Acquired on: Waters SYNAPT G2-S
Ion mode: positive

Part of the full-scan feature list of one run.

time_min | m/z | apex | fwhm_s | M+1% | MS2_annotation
10.44 | 291.1179 | 1.8e4 | 21 | - |
10.44 | 309.1285 | 1.4e4 | 16 | 18 |
10.44 | 208.0603 | 1.2e4 | 21 | - |
10.53 | 290.1596 | 3.5e6 | 14 | 13 |
10.53 | 213.0757 | 1.2e5 | 21 | - |
10.53 | 350.0835 | 3.2e4 | 21 | 15 |
10.59 | 176.1280 | 2.6e4 | 17 | - |
10.59 | 288.2276 | 2.6e4 | 17 | - |
10.59 | 233.1129 | 1.9e4 | 30 | - |
10.59 | 216.0866 | 1.7e4 | 17 | - |
10.67 | 276.1437 | 1.6e6 | 14 | - |
10.67 | 160.1337 | 1.4e6 | 14 | 7 |
10.67 | 101.0601 | 1.3e5 | 14 | - |
10.67 | 262.1282 | 8.1e4 | 14 | - |
10.67 | 252.0531 | 2.4e4 | 17 | - |
10.67 | 488.0817 | 1.6e4 | 12 | - |
10.73 | 334.1855 | 5.1e5 | 17 | - |
10.73 | 189.1598 | 2.4e4 | 38 | 10 |
10.73 | 376.1961 | 1.4e4 | 17 | - |
10.73 | 758.2185 | 9.7e3 | 59 | 77 |
10.73 | 123.0556 | 9.3e3 | 21 | - |
10.73 | 452.1858 | 9.1e3 | 16 | - |
10.82 | 104.1076 | 1.3e6 | 12 | - |
10.82 | 296.0655 | 2.3e5 | 12 | - |
10.82 | 348.0697 | 2.1e5 | 17 | - |
10.82 | 560.0772 | 9.5e4 | 16 | - | C15H24N5O14P2+
10.82 | 236.9922 | 3.6e4 | 21 | - |
10.82 | 598.0324 | 2.8e4 | 25 | - |
10.82 | 280.0924 | 2.3e4 | 12 | - |
10.88 | 258.1099 | 2.4e6 | 12 | 7 | C8H21NO6P+
10.88 | 381.0786 | 2.4e5 | 33 | 12 |
10.88 | 442.9641 | 1.1e5 | 12 | - |
10.88 | 184.0734 | 1.1e5 | 12 | - | C5H15NO4P+
10.88 | 144.0658 | 7.3e4 | 17 | - |
10.88 | 231.0974 | 4.7e4 | 12 | - |
10.88 | 324.1284 | 3.6e4 | 12 | - |
10.88 | 162.0764 | 3.1e4 | 17 | - |
10.88 | 342.1372 | 3.0e4 | 26 | - |
10.88 | 102.0552 | 1.3e4 | 12 | - |
10.94 | 306.1544 | 1.2e6 | 12 | - |
10.94 | 274.0919 | 6.9e4 | 16 | - |
10.94 | 226.0710 | 4.6e4 | 21 | - |
10.94 | 426.9899 | 4.1e4 | 16 | 11 |
10.94 | 145.0498 | 3.4e4 | 16 | - |
10.94 | 524.0560 | 2.5e4 | 17 | - |
10.94 | 159.0764 | 2.2e4 | 16 | - |
10.94 | 208.0603 | 1.8e4 | 12 | - |
10.94 | 148.0606 | 1.6e4 | 21 | - |
10.94 | 127.0393 | 1.5e4 | 12 | - |
10.94 | 428.0354 | 1.2e4 | 17 | - |
10.94 | 126.0552 | 1.0e4 | 12 | - |
10.94 | 318.1285 | 9.4e3 | 17 | - |
11.02 | 369.2122 | 7.2e4 | 17 | 18 | C17H29N4O5+
11.02 | 357.2126 | 4.9e4 | 21 | 18 |
11.02 | 345.1262 | 2.8e4 | 14 | - |
11.02 | 130.0502 | 1.9e4 | 12 | - |
11.08 | 365.1047 | 1.2e6 | 17 | 12 |
11.08 | 380.0941 | 3.3e4 | 17 | - |
11.08 | 383.0790 | 3.3e4 | 33 | - |
11.08 | 267.0449 | 3.1e4 | 12 | - |
11.08 | 421.1208 | 2.2e4 | 12 | - |
11.08 | 280.0918 | 2.1e4 | 17 | - |
11.08 | 305.0837 | 1.6e4 | 17 | - |
11.08 | 550.1257 | 1.1e4 | 14 | - |
11.08 | 221.0184 | 9.9e3 | 30 | - |
11.17 | 392.0335 | 5.0e5 | 21 | - |
11.17 | 370.0516 | 3.8e5 | 17 | - |
11.17 | 136.0620 | 8.8e4 | 12 | - |
11.17 | 405.1467 | 5.1e4 | 17 | - |
11.17 | 234.9975 | 1.7e4 | 35 | - |
11.17 | 331.1104 | 1.0e4 | 21 | - |
11.23 | 128.9538 | 4.0e5 | 21 | 1 |
11.23 | 104.9928 | 1.4e5 | 21 | - |
11.23 | 186.9954 | 9.8e4 | 12 | - |
11.23 | 292.9590 | 7.6e4 | 21 | - |
11.23 | 268.9978 | 5.1e4 | 12 | - |
11.23 | 398.9227 | 2.6e4 | 26 | - |
11.23 | 538.9669 | 2.5e4 | 12 | - |
11.23 | 644.9308 | 2.4e4 | 16 | - |
11.23 | 562.9284 | 2.3e4 | 16 | - |
11.23 | 668.8920 | 2.1e4 | 16 | - |
11.23 | 480.9256 | 2.1e4 | 16 | - |
11.23 | 586.8896 | 1.7e4 | 16 | - |
11.23 | 750.8932 | 1.6e4 | 16 | - |
11.23 | 832.8976 | 1.4e4 | 12 | - |
11.23 | 496.9563 | 1.2e4 | 16 | - |
11.23 | 602.9201 | 1.1e4 | 16 | - |
11.23 | 332.9513 | 1.1e4 | 16 | - |
11.23 | 282.1531 | 1.0e4 | 17 | - |
11.23 | 692.8535 | 9.4e3 | 16 | - |
11.23 | 708.8842 | 9.3e3 | 16 | - |
11.31 | 238.9666 | 2.4e5 | 12 | - |
11.31 | 198.9742 | 2.0e5 | 12 | - |
11.31 | 164.9301 | 1.9e5 | 12 | - |
11.31 | 186.9120 | 9.3e4 | 16 | - |
11.31 | 633.0056 | 4.3e4 | 12 | - |
11.31 | 260.1713 | 3.6e4 | 21 | - |
11.31 | 250.9488 | 2.0e4 | 26 | - |
11.31 | 353.0923 | 1.7e4 | 21 | - |
11.31 | 414.9527 | 1.5e4 | 16 | - |
11.31 | 626.8812 | 1.1e4 | 16 | - |
11.31 | 520.9175 | 1.0e4 | 16 | - |
11.31 | 124.9378 | 9.5e3 | 25 | - |
11.37 | 316.9202 | 9.1e4 | 26 | - |
11.37 | 274.9098 | 5.2e4 | 26 | - |
11.37 | 234.9175 | 4.7e4 | 26 | - |
11.37 | 340.8814 | 4.2e4 | 17 | - |
11.37 | 446.8452 | 4.0e4 | 21 | - |
11.37 | 380.8736 | 3.0e4 | 17 | - |
11.37 | 552.8091 | 2.8e4 | 12 | - |
11.37 | 356.9124 | 2.7e4 | 26 | - |
11.37 | 422.8839 | 2.4e4 | 26 | - |
11.37 | 615.1734 | 2.3e4 | 25 | 23 |
11.37 | 438.9153 | 2.2e4 | 26 | - |
11.37 | 462.8764 | 2.0e4 | 26 | - |
11.37 | 504.8864 | 1.9e4 | 21 | - |
11.37 | 658.7730 | 1.8e4 | 12 | - |
11.37 | 528.8478 | 1.8e4 | 21 | - |
11.37 | 486.8372 | 1.7e4 | 12 | - |
11.37 | 634.8114 | 1.6e4 | 21 | - |
11.37 | 544.8789 | 1.4e4 | 16 | - |
11.37 | 568.8402 | 1.4e4 | 16 | - |
11.37 | 592.8014 | 1.3e4 | 16 | - |
11.37 | 610.8506 | 1.2e4 | 16 | - |
11.37 | 674.8039 | 1.1e4 | 12 | - |
11.37 | 408.1464 | 1.1e4 | 17 | - |
11.37 | 716.8140 | 1.0e4 | 16 | - |
11.37 | 144.9277 | 9.9e3 | 30 | - |
11.37 | 314.9021 | 9.4e3 | 21 | - |
11.37 | 650.8423 | 9.3e3 | 21 | - |
11.44 | 142.9483 | 2.4e4 | 12 | - |
11.44 | 206.9404 | 1.2e4 | 16 | - |
11.44 | 268.9146 | 1.0e4 | 21 | - |
11.52 | 381.0785 | 3.6e4 | 17 | - |
11.52 | 256.9793 | 3.2e4 | 12 | - |
11.52 | 226.0685 | 1.0e4 | 14 | - |
11.58 | 191.0767 | 4.0e4 | 17 | - |
11.58 | 354.1386 | 9.2e3 | 26 | - |
11.66 | 380.0944 | 1.8e5 | 17 | 12 |
11.66 | 244.0788 | 4.6e4 | 17 | - |
11.66 | 484.2749 | 1.8e4 | 30 | - |
11.66 | 148.0607 | 1.3e4 | 17 | - |
11.73 | 364.1206 | 5.6e5 | 25 | 12 | C12H23NNaO10+
11.73 | 428.0356 | 4.2e5 | 17 | - |
11.73 | 450.0174 | 2.1e5 | 17 | - |
11.73 | 471.9992 | 8.6e4 | 21 | - |
11.73 | 136.0620 | 7.5e4 | 17 | - |
11.73 | 324.0451 | 3.8e4 | 17 | - |
11.73 | 348.0694 | 3.0e4 | 26 | - |
11.73 | 314.9632 | 1.2e4 | 14 | - |
11.81 | 130.0866 | 3.6e4 | 21 | - |
11.81 | 684.2001 | 1.0e4 | 86 | - |
11.81 | 246.0799 | 9.3e3 | 21 | - |
11.87 | 324.1286 | 6.0e5 | 18 | - |
11.87 | 342.1389 | 4.3e5 | 18 | 11 | C12H24NO10+
11.87 | 306.1179 | 4.2e5 | 21 | 11 |
11.87 | 162.0764 | 1.2e5 | 18 | - |
11.87 | 180.0870 | 7.9e4 | 18 | - |
11.87 | 346.0403 | 7.0e4 | 16 | - |
11.87 | 144.0658 | 6.5e4 | 18 | - |
11.87 | 184.0734 | 5.5e4 | 18 | - |
11.87 | 222.0972 | 5.0e4 | 21 | - |
11.87 | 228.0864 | 4.3e4 | 13 | - |
11.87 | 204.0867 | 4.1e4 | 18 | - |
11.87 | 126.0553 | 1.9e4 | 18 | - |
11.87 | 145.0498 | 1.2e4 | 13 | - |
11.87 | 134.0308 | 1.2e4 | 26 | - |
11.87 | 138.0551 | 1.2e4 | 13 | - |
11.87 | 127.0390 | 1.0e4 | 13 | - |
11.87 | 292.1026 | 8.7e3 | 16 | - |
11.93 | 667.1707 | 1.4e5 | 21 | - |
11.93 | 283.0183 | 7.1e4 | 13 | - |
11.93 | 457.1671 | 6.4e4 | 16 | - |
11.93 | 702.1254 | 5.7e4 | 16 | - |
11.93 | 130.0502 | 5.0e4 | 16 | - |
11.93 | 112.0509 | 3.2e4 | 16 | - |
11.93 | 265.0080 | 2.3e4 | 13 | - |
11.93 | 305.0001 | 1.1e4 | 21 | - |
12.02 | 427.0940 | 3.5e4 | 14 | - |
12.02 | 349.0698 | 2.6e4 | 26 | - |
12.02 | 827.2243 | 2.3e4 | 14 | - |
12.02 | 317.1923 | 1.1e4 | 13 | - |
12.02 | 825.4042 | 9.2e3 | 35 | - |
12.08 | 277.1028 | 4.6e4 | 18 | - |
12.08 | 148.0606 | 1.3e4 | 14 | - |
12.08 | 120.9664 | 1.1e4 | 18 | - |
12.16 | 239.1501 | 1.3e5 | 14 | - |
12.16 | 422.2232 | 5.2e4 | 12 | 18 |
12.16 | 180.0771 | 3.6e4 | 14 | - |
12.16 | 568.1838 | 1.7e4 | 21 | - |
12.23 | 428.0354 | 2.8e5 | 17 | 11 |
12.23 | 136.0620 | 4.4e4 | 21 | - |
12.23 | 450.0171 | 3.4e4 | 17 | - |
12.23 | 812.4013 | 3.2e4 | 21 | - |
12.23 | 130.0866 | 2.0e4 | 21 | - |
12.23 | 745.1983 | 1.2e4 | 12 | - |
12.23 | 833.4010 | 1.1e4 | 26 | - |
12.31 | 508.0012 | 1.3e5 | 16 | 10 |
12.31 | 283.0182 | 3.9e4 | 12 | - |
12.31 | 664.7831 | 2.1e4 | 26 | 78 |
12.31 | 584.1571 | 9.2e3 | 21 | - |
12.43 | 427.0939 | 3.2e4 | 18 | - |
12.43 | 797.1905 | 2.0e4 | 26 | - |
12.43 | 298.0518 | 1.4e4 | 21 | - |
12.43 | 346.0874 | 1.4e4 | 26 | - |
12.43 | 758.2163 | 1.3e4 | 60 | 49 |
12.43 | 847.9007 | 1.2e4 | 21 | 83 |
12.43 | 789.3849 | 1.1e4 | 18 | - |
12.52 | 613.1578 | 7.9e6 | 18 | 35 |
12.52 | 484.1155 | 2.0e6 | 18 | - |
12.52 | 355.0733 | 8.9e5 | 18 | 12 |
12.52 | 538.1256 | 3.2e5 | 18 | - | C18H28N5O10S2+
12.52 | 635.1389 | 3.0e5 | 18 | 22 |
12.52 | 595.1467 | 2.7e5 | 21 | - |
12.52 | 775.2091 | 2.6e5 | 26 | 28 |
12.52 | 651.1129 | 2.5e5 | 18 | 22 |
12.52 | 130.0502 | 2.2e5 | 18 | - |
12.52 | 409.0836 | 2.2e5 | 18 | - |
12.52 | 231.0432 | 1.7e5 | 18 | - |
12.52 | 308.0887 | 1.0e5 | 18 | - |
12.52 | 275.5668 | 5.7e4 | 18 | - |
12.52 | 550.1252 | 4.0e4 | 18 | - |
12.52 | 243.0431 | 3.8e4 | 18 | - |
12.52 | 757.1985 | 3.6e4 | 14 | - |
12.52 | 177.0329 | 3.4e4 | 18 | - |
12.52 | 421.0834 | 2.7e4 | 18 | - |
12.52 | 179.0484 | 2.6e4 | 13 | - |
12.52 | 479.2446 | 1.3e4 | 26 | - |
12.58 | 527.1564 | 6.1e5 | 12 | 18 |
12.58 | 543.1304 | 4.2e5 | 12 | 17 |
12.58 | 486.1801 | 2.7e4 | 18 | - |
12.58 | 526.1721 | 2.4e4 | 18 | - |
12.58 | 504.1907 | 2.2e4 | 18 | - |
12.58 | 542.1460 | 2.0e4 | 18 | - |
12.58 | 325.1125 | 1.2e4 | 14 | - |
12.66 | 246.0967 | 1.1e4 | 12 | - |
12.66 | 210.0888 | 9.5e3 | 26 | - |
12.73 | 508.0010 | 3.3e4 | 21 | - |
12.81 | 147.1129 | 1.1e4 | 25 | - |
12.81 | 276.1545 | 1.0e4 | 21 | - |
12.81 | 848.1844 | 1.0e4 | 21 | - |
12.93 | 431.2345 | 8.2e3 | 16 | - |
13.02 | 184.0735 | 2.9e6 | 17 | - | C5H15NO4P+
13.02 | 104.1074 | 1.7e5 | 26 | - |
13.02 | 262.0502 | 3.8e4 | 14 | - |
13.02 | 222.0290 | 2.4e4 | 14 | - |
13.02 | 166.0627 | 1.5e4 | 14 | - |
13.08 | 250.0929 | 3.7e4 | 17 | - |
13.08 | 399.1430 | 1.7e4 | 17 | - | C15H23N6O5S+
13.08 | 298.0962 | 1.2e4 | 21 | - |
13.16 | 295.1492 | 1.5e4 | 34 | - |
13.16 | 259.1283 | 8.9e3 | 51 | - |
13.16 | 277.1389 | 8.6e3 | 26 | - |
13.31 | 542.1462 | 3.2e4 | 16 | - |
13.31 | 526.1720 | 1.5e4 | 16 | - |
13.31 | 504.1899 | 1.2e4 | 12 | - |
13.43 | 759.3709 | 1.1e4 | 21 | - |
13.72 | 746.2072 | 3.0e4 | 14 | - |
13.81 | 704.1972 | 3.4e4 | 21 | - |
13.81 | 666.2422 | 2.7e4 | 16 | - |
13.81 | 688.2251 | 1.9e4 | 25 | - |
13.81 | 841.9516 | 1.3e4 | 35 | 53 |
13.81 | 841.9043 | 1.1e4 | 30 | 51 |
13.81 | 801.8643 | 1.0e4 | 12 | - |
13.81 | 847.5559 | 9.9e3 | 30 | - |
13.81 | 806.3920 | 8.7e3 | 26 | - |
13.87 | 705.1821 | 2.9e5 | 17 | 23 |
13.87 | 689.2081 | 1.8e5 | 17 | 23 |
13.87 | 839.4030 | 3.7e4 | 17 | - |
13.87 | 799.4783 | 3.7e4 | 12 | - |
13.87 | 839.5025 | 3.6e4 | 12 | - |
13.87 | 799.5748 | 3.5e4 | 12 | - |
13.87 | 799.5237 | 3.4e4 | 12 | 26 |
13.87 | 799.6215 | 3.4e4 | 12 | 32 |
13.87 | 763.1834 | 3.4e4 | 12 | 26 |
13.87 | 839.3547 | 3.1e4 | 21 | - |
13.87 | 839.5551 | 3.1e4 | 12 | - |
13.87 | 763.1383 | 3.0e4 | 17 | - |
13.87 | 839.6037 | 3.0e4 | 21 | - |
13.87 | 763.2307 | 2.9e4 | 12 | - |
13.87 | 799.3825 | 2.9e4 | 17 | - |
13.87 | 763.3679 | 2.9e4 | 21 | 18 |
13.87 | 799.4334 | 2.6e4 | 17 | 29 |
13.87 | 839.2516 | 2.5e4 | 12 | - |
13.87 | 763.0940 | 2.3e4 | 21 | - |
13.87 | 839.7032 | 1.9e4 | 12 | - |
13.87 | 730.1765 | 1.7e4 | 21 | - |
13.87 | 763.0497 | 1.5e4 | 17 | - |
13.87 | 785.5897 | 1.3e4 | 17 | - |
13.87 | 786.1932 | 1.1e4 | 25 | - |
13.87 | 832.3983 | 9.4e3 | 34 | 95 |
13.87 | 806.0024 | 9.3e3 | 16 | - |
13.87 | 840.4516 | 8.9e3 | 35 | - |
13.93 | 799.3362 | 1.7e4 | 16 | 144 |
13.93 | 763.3152 | 1.5e4 | 16 | - |
13.93 | 764.9517 | 9.3e3 | 39 | - |
13.93 | 766.8776 | 8.5e3 | 25 | - |
13.93 | 800.6709 | 8.4e3 | 26 | - |
14.02 | 808.7456 | 2.4e4 | 17 | 16 |
14.02 | 808.8424 | 2.3e4 | 14 | 26 |
14.02 | 808.7973 | 2.2e4 | 21 | 19 |
14.02 | 808.6418 | 1.5e4 | 14 | - |
14.02 | 808.9942 | 1.5e4 | 17 | - |
14.02 | 808.5991 | 1.0e4 | 22 | 115 |
14.02 | 809.0425 | 1.0e4 | 30 | - |
14.02 | 770.4220 | 8.6e3 | 14 | - |
14.30 | 839.3939 | 8.8e3 | 21 | - |
14.30 | 762.1255 | 8.8e3 | 21 | - |
14.43 | 770.5616 | 1.6e4 | 25 | 92 |
14.43 | 770.7304 | 1.5e4 | 16 | 76 |
14.43 | 660.7695 | 1.3e4 | 21 | - |
14.43 | 660.9123 | 1.1e4 | 16 | - |
14.43 | 660.6280 | 9.3e3 | 16 | - |
14.57 | 822.4359 | 9.7e3 | 35 | - |
14.72 | 613.1568 | 1.4e4 | 65 | 28 |
14.80 | 615.3469 | 1.1e4 | 44 | 72 |
14.86 | 309.1649 | 2.3e4 | 26 | 14 |
14.86 | 814.0503 | 2.0e4 | 35 | - |
14.86 | 814.1409 | 2.0e4 | 21 | - |
14.86 | 765.0852 | 1.7e4 | 12 | - |
14.86 | 828.8765 | 1.5e4 | 21 | - |
14.86 | 225.1233 | 1.4e4 | 21 | - |
14.86 | 746.2129 | 1.3e4 | 21 | 126 |
14.86 | 746.1294 | 1.3e4 | 25 | 153 |
14.86 | 746.6319 | 1.2e4 | 26 | - |
14.86 | 829.0510 | 1.1e4 | 25 | - |
14.86 | 291.1542 | 1.0e4 | 26 | - |
14.86 | 273.1438 | 9.7e3 | 26 | - |
14.86 | 813.8724 | 9.6e3 | 21 | - |
14.86 | 759.8000 | 8.5e3 | 30 | 95 |
14.86 | 746.7161 | 8.3e3 | 16 | - |
14.93 | 814.2336 | 2.4e4 | 25 | - |
14.93 | 746.2968 | 2.1e4 | 21 | - |
14.93 | 746.3798 | 1.9e4 | 21 | - |
14.93 | 813.9563 | 1.7e4 | 30 | - |
14.93 | 828.7815 | 1.6e4 | 25 | - |
14.93 | 814.3244 | 1.3e4 | 21 | - |
14.93 | 814.4152 | 1.3e4 | 35 | - |
14.93 | 689.0445 | 1.0e4 | 21 | - |
14.93 | 828.6961 | 9.4e3 | 25 | - |
14.93 | 759.8841 | 9.3e3 | 30 | - |
14.93 | 689.1971 | 8.8e3 | 21 | - |
14.93 | 760.0532 | 8.8e3 | 25 | - |
14.93 | 764.9416 | 8.6e3 | 12 | - |
15.01 | 813.9644 | 1.2e4 | 30 | - |
15.01 | 158.1290 | 9.3e3 | 42 | - |
15.07 | 605.3075 | 4.2e4 | 12 | 69 |
15.15 | 404.1739 | 1.8e4 | 35 | 22 |
15.15 | 360.1842 | 9.2e3 | 30 | 23 |
15.22 | 266.1596 | 2.0e4 | 21 | - |
15.30 | 203.1502 | 1.2e5 | 46 | 9 |
15.30 | 347.1207 | 1.1e4 | 42 | - |
15.36 | 832.2374 | 6.9e4 | 29 | 77 |
15.36 | 239.1136 | 1.1e4 | 38 | 13 |
15.36 | 298.1866 | 9.7e3 | 38 | 18 |
15.36 | 116.0710 | 9.5e3 | 50 | - |
15.50 | 627.1987 | 9.0e3 | 25 | 26 |
15.64 | 246.1812 | 1.2e5 | 29 | 12 |
15.70 | 281.0506 | 2.2e4 | 161 | 27 |
15.78 | 841.6644 | 1.4e4 | 25 | 54 |
15.78 | 815.6485 | 1.3e4 | 25 | 47 |
15.84 | 817.6639 | 1.7e4 | 29 | 48 |
15.84 | 341.0173 | 1.4e4 | 124 | 34 |
15.84 | 829.6639 | 1.3e4 | 24 | 53 |
15.84 | 803.6485 | 1.0e4 | 24 | 52 |
15.90 | 355.0692 | 2.9e4 | 173 | 33 |
15.90 | 843.6791 | 1.9e4 | 25 | 53 |
15.98 | 831.6789 | 1.7e4 | 34 | 54 |
15.98 | 429.0875 | 1.2e4 | 124 | 41 |
16.04 | 845.6941 | 1.8e4 | 32 | 55 |
17.22 | 612.1808 | 1.1e4 | 354 | 44 |
17.42 | 758.2191 | 6.3e4 | 251 | 73 |
17.42 | 684.2005 | 5.7e4 | 239 | 62 |
